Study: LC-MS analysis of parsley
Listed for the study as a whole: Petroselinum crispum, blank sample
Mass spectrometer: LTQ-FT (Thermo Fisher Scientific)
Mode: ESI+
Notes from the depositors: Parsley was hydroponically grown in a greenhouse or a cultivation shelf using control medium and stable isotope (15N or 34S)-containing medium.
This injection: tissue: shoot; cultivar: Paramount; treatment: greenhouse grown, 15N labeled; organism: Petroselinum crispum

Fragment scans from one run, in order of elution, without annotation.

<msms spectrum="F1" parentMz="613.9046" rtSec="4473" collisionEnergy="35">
<mz_array>253.1121 265.2089 277.2360 321.3370 323.3037 337.7645 353.3189 373.2652 383.2919 390.1676 405.3685 407.2236 409.2579 412.9965 414.4787 426.3941 431.9779 442.1284 447.2819 453.4960 481.2881 483.1528 491.3127 495.2424 500.4150 513.4048 515.1686 523.0836 525.5319 553.0034 567.5414 579.2527 586.6000 595.5010 596.4491 604.9333</mz_array>
<intensity_array>85 129 91 138 135 89 93 74 235 82 138 99 95 77 88 71 86 98 124 88 91 96 154 411 97 165 100 120 151 72 133 104 186 1000 176 96</intensity_array>
</msms>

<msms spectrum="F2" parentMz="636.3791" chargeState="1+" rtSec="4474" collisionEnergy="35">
<mz_array>190.9560 193.1800 208.0006 208.9888 220.0579 220.9983 234.9527 237.0738 251.1586 252.3015 253.0600 262.9945 263.9202 265.0970 278.8201 279.8730 281.0175 295.9854 301.0970 301.9749 308.8495 323.1631 324.2486 340.2271 341.1625 351.9490 352.7129 367.1344 368.9270 396.4766 412.9769 528.9999 578.5667 602.8144 620.2165 621.0833</mz_array>
<intensity_array>401 234 134 316 108 252 386 125 226 262 633 225 141 285 207 136 99 87 133 174 163 185 275 165 300 113 142 137 313 175 140 99 110 1000 283 125</intensity_array>
</msms>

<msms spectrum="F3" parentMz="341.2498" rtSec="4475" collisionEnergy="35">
<mz_array>109.0361 121.0513 135.0654 146.9642 149.1463 247.1683 305.3317 323.2281</mz_array>
<intensity_array>27 31 49 32 24 39 27 1000</intensity_array>
</msms>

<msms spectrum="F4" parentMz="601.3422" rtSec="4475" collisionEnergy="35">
<mz_array>194.2157 201.1837 206.2159 209.2137 281.2732 299.3298 303.2427 311.3349 317.0483 341.2052 357.1729 366.3295 387.2664 397.1630 401.2618 404.0728 405.3090 435.2451 441.2794 455.3905 466.2810 471.3209 499.2163 501.6808 525.1026 529.4799 538.3166 543.4775 555.1530 565.1741 569.2458 574.1609 578.8727 582.5777 583.3277 585.0221</mz_array>
<intensity_array>122 122 126 104 118 143 105 110 131 163 124 129 149 133 245 106 147 134 113 120 255 307 217 351 96 96 116 318 235 123 198 104 117 225 1000 385</intensity_array>
</msms>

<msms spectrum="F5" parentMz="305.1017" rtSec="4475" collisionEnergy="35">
<mz_array>202.9877 287.0648</mz_array>
<intensity_array>1000 28</intensity_array>
</msms>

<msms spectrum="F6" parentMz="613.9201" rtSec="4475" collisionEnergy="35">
<mz_array>267.0675 294.9421 309.2620 323.2015 327.2422 345.0423 353.3370 355.1863 367.2444 369.2977 375.3350 386.7603 387.3629 392.4158 415.0182 422.3858 425.2822 441.4766 442.2458 451.1160 452.2437 465.1749 467.0851 482.9808 485.1344 510.2993 525.4531 526.2199 536.0504 544.3254 553.2874 555.3039 577.6564 595.1785 595.9762 596.6450</mz_array>
<intensity_array>163 382 220 203 273 126 179 108 120 155 233 253 158 130 126 120 183 362 241 117 152 173 148 289 167 120 441 160 170 111 111 472 176 1000 310 131</intensity_array>
</msms>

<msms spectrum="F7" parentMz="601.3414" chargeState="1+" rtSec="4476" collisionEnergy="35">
<mz_array>202.9142 225.1534 239.1692 265.0785 271.1473 305.3632 319.2840 321.3972 323.2510 325.1758 326.0973 340.2145 341.0833 365.0004 372.4373 390.3149 401.3083 413.0773 417.2004 432.4697 468.3896 470.2559 471.2631 483.2067 500.9678 507.3546 508.4096 509.5654 515.2115 523.3304 525.4930 543.4396 555.3884 557.2392 559.8845 583.0063</mz_array>
<intensity_array>147 113 90 118 92 212 87 114 161 209 245 159 154 176 107 103 111 230 213 119 112 133 217 89 97 111 93 153 132 150 259 375 239 168 129 1000</intensity_array>
</msms>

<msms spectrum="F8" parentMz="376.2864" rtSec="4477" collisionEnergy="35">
<mz_array>113.0006 122.8953 153.1523 155.1217 169.0143 171.0410 178.1064 179.0762 181.1431 183.1820 193.2474 194.0779 195.1736 197.9872 206.1527 223.2069 242.1155 272.0881 285.2751 298.9006 318.3968 320.3627 325.8208 327.3107 329.1804 330.1627 331.1732 332.2103 333.2754 340.3801 341.2124 344.1840 345.2317 358.1806 359.0872 361.9754</mz_array>
<intensity_array>170 123 71 96 47 59 68 43 47 63 43 78 91 40 90 88 57 36 81 105 71 47 53 67 125 81 68 95 52 226 121 47 155 373 1000 95</intensity_array>
</msms>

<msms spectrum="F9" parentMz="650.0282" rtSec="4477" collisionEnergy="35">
<mz_array>243.2672 271.1881 297.0361 329.2390 338.9731 367.4085 369.2220 408.8553 441.3774 445.4492 448.1391 449.3441 464.1822 477.5232 491.0506 515.3943 520.1608 533.7136 537.2261 565.1116 569.2807 573.4091 575.0518 575.8640 582.8129 586.4920 589.0837 589.8965 591.8248 593.2017 600.9691 603.3703 609.2621 617.2401 631.1501 632.1243</mz_array>
<intensity_array>116 541 178 315 170 227 199 185 157 131 245 168 120 116 143 345 175 265 133 300 131 289 185 143 177 165 286 418 160 143 160 131 110 284 1000 505</intensity_array>
</msms>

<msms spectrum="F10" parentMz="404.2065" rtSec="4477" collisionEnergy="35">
<mz_array>135.0014 152.8493 162.9299 165.1150 169.1950 170.8696 172.0373 219.0181 225.1695 227.1994 236.0099 279.0892 281.2765 284.3391 287.1114 297.3463 302.3337 304.0841 308.1854 317.9691 320.9630 325.2200 340.6790 341.3664 342.8745 346.6971 350.0947 354.7972 356.4397 367.0641 368.3585 369.2667 372.3047 385.9617 386.9167 387.6538</mz_array>
<intensity_array>105 31 60 34 85 50 46 99 72 34 39 71 69 63 213 40 47 70 42 43 64 54 198 247 37 121 56 133 42 89 31 151 146 1000 759 56</intensity_array>
</msms>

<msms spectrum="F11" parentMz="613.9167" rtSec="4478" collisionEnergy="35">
<mz_array>248.1129 254.9650 299.0599 325.2530 332.3048 337.3451 339.9670 341.1576 358.2605 365.0057 392.8707 395.4012 409.4716 420.3006 425.0668 439.3934 441.8839 464.3295 476.8653 479.4807 481.4050 483.1418 496.7827 502.4067 528.2032 529.2183 550.1718 553.4882 555.6125 567.6179 577.4781 589.1515 595.1021 595.8466 596.4559 605.0759</mz_array>
<intensity_array>90 121 80 154 78 165 75 76 95 87 124 217 82 392 88 239 172 216 108 117 286 176 142 92 157 101 342 241 370 260 79 125 1000 159 160 147</intensity_array>
</msms>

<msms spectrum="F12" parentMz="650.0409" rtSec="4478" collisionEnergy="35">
<mz_array>218.9933 250.0967 257.1371 268.0245 269.2029 271.1355 272.3040 309.1794 310.3000 310.9101 333.2073 341.2136 369.2145 431.2125 463.3830 470.8159 474.7059 482.0443 484.0077 510.2213 516.9844 519.6782 529.1841 537.2603 561.2564 563.1556 572.6479 587.3087 589.2545 590.0563 593.4991 604.1515 617.4670 622.4459 631.3719 632.3746</mz_array>
<intensity_array>437 347 300 252 197 791 292 318 318 436 540 478 305 341 257 986 527 209 197 218 217 456 258 1000 493 318 320 215 718 965 963 449 530 411 347 478</intensity_array>
</msms>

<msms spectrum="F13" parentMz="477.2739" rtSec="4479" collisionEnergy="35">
<mz_array>261.1253 273.0320 305.3286 335.3206 415.2697 431.4499 459.2824</mz_array>
<intensity_array>27 33 34 706 55 22 1000</intensity_array>
</msms>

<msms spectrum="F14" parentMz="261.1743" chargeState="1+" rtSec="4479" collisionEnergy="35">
<mz_array>145.0056 146.0769 162.9115 164.0290 203.1200 206.1060 244.0502 245.0564 247.0376</mz_array>
<intensity_array>674 1000 385 545 30 129 642 23 82</intensity_array>
</msms>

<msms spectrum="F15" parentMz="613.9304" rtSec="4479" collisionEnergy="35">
<mz_array>251.1327 287.2068 295.1050 309.0507 351.1650 353.4014 363.2633 369.4099 371.2947 383.1470 392.6658 404.2069 409.4259 413.1309 437.3124 441.3634 453.2642 455.3819 481.3368 483.2516 492.5977 497.2352 506.9565 523.9506 525.3765 532.6478 554.2231 557.7302 567.4047 568.9204 583.4533 590.4796 592.5434 595.1854 596.1452 596.9539</mz_array>
<intensity_array>215 205 362 407 245 226 266 147 167 249 285 237 356 563 189 151 327 196 566 1000 151 195 183 274 339 146 358 456 287 464 430 257 304 867 537 301</intensity_array>
</msms>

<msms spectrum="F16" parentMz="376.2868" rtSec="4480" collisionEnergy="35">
<mz_array>117.0415 124.9346 126.8587 149.0829 151.9525 153.0709 153.9723 157.1707 158.9641 162.1169 169.0016 182.1016 192.9931 194.9518 208.2525 235.0591 247.9716 265.0283 267.1737 270.7013 277.1319 278.0410 284.1898 285.2048 291.9720 301.3615 313.3407 316.1049 327.0845 330.1787 331.3372 333.2034 358.3297 359.0671</mz_array>
<intensity_array>55 306 172 121 54 109 117 77 117 183 220 89 69 60 201 48 94 204 140 137 65 77 82 103 50 43 188 109 198 98 162 71 1000 591</intensity_array>
</msms>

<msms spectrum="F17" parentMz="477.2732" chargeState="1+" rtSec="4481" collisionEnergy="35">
<mz_array>261.1852 335.3719 415.2131 459.1834</mz_array>
<intensity_array>50 804 110 1000</intensity_array>
</msms>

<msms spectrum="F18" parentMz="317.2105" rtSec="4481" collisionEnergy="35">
<mz_array>130.9660 133.1605 135.0170 148.9630 151.0854 156.9562 162.1600 175.0163 196.9384 205.0594 213.1793 227.2370 233.0883 252.9323 257.2034 259.0500 267.3181 268.9432 271.2744 275.0912 276.0812 281.2287 285.0775 287.1325 289.1154 294.0727 296.1800 299.1698 300.0418 302.1542 303.1739</mz_array>
<intensity_array>40 33 21 35 26 26 27 24 21 32 24 34 56 37 123 46 27 21 128 50 23 183 25 26 37 25 30 1000 50 42 36</intensity_array>
</msms>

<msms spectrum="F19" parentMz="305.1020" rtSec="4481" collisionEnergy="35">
<mz_array>202.9543 287.2505</mz_array>
<intensity_array>1000 33</intensity_array>
</msms>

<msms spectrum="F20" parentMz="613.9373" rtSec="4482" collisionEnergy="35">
<mz_array>179.0943 209.1572 221.1728 239.2688 264.8249 269.2976 295.1833 307.2766 341.3528 356.7253 367.3578 369.2457 377.2385 409.2977 413.0724 441.4133 451.2148 455.2902 481.3975 499.1973 506.2784 515.1472 521.3077 537.4598 539.3356 549.5949 553.5475 554.6430 556.3036 568.0247 581.4617 583.6201 591.0529 594.9432 595.7184 596.4238</mz_array>
<intensity_array>329 238 253 388 264 279 432 216 290 270 661 287 285 232 463 655 504 345 354 470 262 270 244 275 932 674 479 648 306 233 247 466 279 562 1000 430</intensity_array>
</msms>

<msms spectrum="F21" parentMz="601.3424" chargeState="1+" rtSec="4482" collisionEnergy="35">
<mz_array>185.0610 192.0453 203.1513 224.8648 262.3300 273.8450 342.2200 370.9471 392.8897 402.0472 420.1705 426.2154 432.4692 434.3619 434.9990 437.4044 442.3297 449.3867 468.3011 493.2044 502.4166 508.3069 523.8289 557.0671 566.1295 566.9837 567.5849 570.2206 572.7679 574.1956 578.5729 581.7731 584.2768 585.4495 592.5516 593.2875</mz_array>
<intensity_array>199 256 217 136 127 277 203 266 146 210 281 167 350 150 146 431 290 233 164 154 217 309 189 187 591 167 224 301 1000 136 322 336 630 849 532 319</intensity_array>
</msms>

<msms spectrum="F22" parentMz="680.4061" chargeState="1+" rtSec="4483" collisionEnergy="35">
<mz_array>191.0943 207.0178 219.0667 234.9536 236.8133 251.0710 263.0453 265.0139 278.9552 287.0717 294.9650 307.0652 323.0012 325.1804 338.9161 350.3506 351.0513 367.0698 382.9891 410.9268 413.0952 455.0464 459.5117 482.8036 499.2388 510.3724 554.7309 573.3825 593.7427 603.8390 605.2619 609.4462 636.3336 644.6833 645.3121 662.0212</mz_array>
<intensity_array>202 702 234 734 103 881 1000 321 571 97 336 452 334 161 257 215 263 849 90 188 145 285 115 110 67 92 88 72 84 88 114 69 67 296 351 303</intensity_array>
</msms>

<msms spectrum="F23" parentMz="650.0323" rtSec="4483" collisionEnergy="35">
<mz_array>209.2368 271.1967 279.2277 279.9146 293.3210 295.0473 332.9778 377.2812 387.2455 389.2805 403.0922 412.2745 423.4325 436.3351 437.4379 445.2491 447.2918 473.2475 485.3015 502.2966 519.0577 522.3541 531.2525 542.1244 547.2926 551.3594 569.0222 589.2449 592.8033 604.1705 605.6608 617.3663 621.7108 627.9321 631.4910 632.5037</mz_array>
<intensity_array>132 287 107 127 159 155 109 131 235 146 138 189 94 185 249 105 223 116 159 105 143 100 169 178 324 281 170 184 123 140 93 124 129 136 1000 615</intensity_array>
</msms>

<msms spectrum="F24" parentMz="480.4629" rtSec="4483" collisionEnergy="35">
<mz_array>164.0526 208.9897 224.2403 226.2597 226.9595 240.2172 251.2199 256.9051 263.7769 288.9922 293.8079 296.2343 309.1409 335.2566 336.0568 338.2783 347.0063 359.0302 364.3158 374.3035 378.0023 382.1659 392.2954 394.1697 397.1492 398.1729 409.4122 414.8163 422.0869 434.2197 436.1416 442.0316 451.6617 462.3151 463.2857 465.1611</mz_array>
<intensity_array>47 47 135 61 112 75 45 71 68 103 57 66 51 47 78 125 53 63 47 63 50 59 43 186 94 53 80 44 50 151 131 51 44 1000 445 49</intensity_array>
</msms>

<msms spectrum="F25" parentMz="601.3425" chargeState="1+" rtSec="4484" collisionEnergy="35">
<mz_array>182.9042 227.1383 238.8389 268.0295 285.2994 318.9452 331.3102 339.0834 341.2173 344.0585 358.1704 363.2073 367.1810 384.3415 394.2343 411.1432 427.1771 433.8598 435.3097 437.0095 438.4027 444.6802 451.3320 482.4521 504.3311 520.8521 522.6917 524.3482 530.4511 538.5314 556.6314 558.7520 567.3152 577.3663 584.3635 585.1913</mz_array>
<intensity_array>211 157 269 416 238 442 335 396 251 166 227 329 157 176 259 163 343 157 257 532 271 171 195 373 169 331 240 329 323 252 296 374 393 221 921 1000</intensity_array>
</msms>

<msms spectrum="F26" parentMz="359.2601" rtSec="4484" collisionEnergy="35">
<mz_array>106.1002 251.2778 269.1943 301.2914 312.2153 313.2014 314.3196 323.1684 340.4115 341.2820 342.1309</mz_array>
<intensity_array>25 26 24 26 37 46 52 29 1000 567 30</intensity_array>
</msms>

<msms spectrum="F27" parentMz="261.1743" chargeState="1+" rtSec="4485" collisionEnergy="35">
<mz_array>145.0076 163.0660 243.1351</mz_array>
<intensity_array>1000 667 417</intensity_array>
</msms>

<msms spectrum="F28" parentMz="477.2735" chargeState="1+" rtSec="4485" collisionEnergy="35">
<mz_array>262.1978 336.2788 416.2855 446.1985 460.2062</mz_array>
<intensity_array>31 603 107 25 1000</intensity_array>
</msms>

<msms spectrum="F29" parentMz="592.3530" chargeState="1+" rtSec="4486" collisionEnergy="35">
<mz_array>189.0648 190.9845 207.1598 218.9661 234.9537 251.1537 261.2126 263.0508 265.1852 278.8616 294.9670 307.0477 321.0140 323.0125 338.4119 339.1268 350.6879 364.8098 366.9158 368.3179 369.0486 383.0364 392.9958 394.2647 395.0435 412.7440 427.1754 485.1344 514.4285 526.7734 555.3540 556.3997 557.0290 558.4993 574.2866 575.3730</mz_array>
<intensity_array>62 340 265 261 617 708 54 406 83 365 303 194 94 1000 92 70 361 146 403 59 158 57 68 52 88 130 65 113 52 65 124 195 851 67 175 61</intensity_array>
</msms>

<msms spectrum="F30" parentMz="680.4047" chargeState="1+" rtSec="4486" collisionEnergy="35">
<mz_array>206.8740 218.9261 235.0143 251.1475 261.0206 262.9138 267.2421 271.8271 278.7684 283.1182 295.1205 301.0738 306.8622 322.7353 341.0100 348.0212 350.9296 352.2798 367.0624 395.2386 456.8601 491.0822 498.1119 514.8115 585.2626 592.5100 598.5936 613.2209 620.2681 624.4268 627.7661 632.0433 644.6588 649.0989 655.1096 662.2739</mz_array>
<intensity_array>247 807 653 853 161 463 162 167 542 139 220 172 183 366 154 154 674 131 669 216 141 131 182 136 134 163 144 229 189 144 230 118 1000 122 150 162</intensity_array>
</msms>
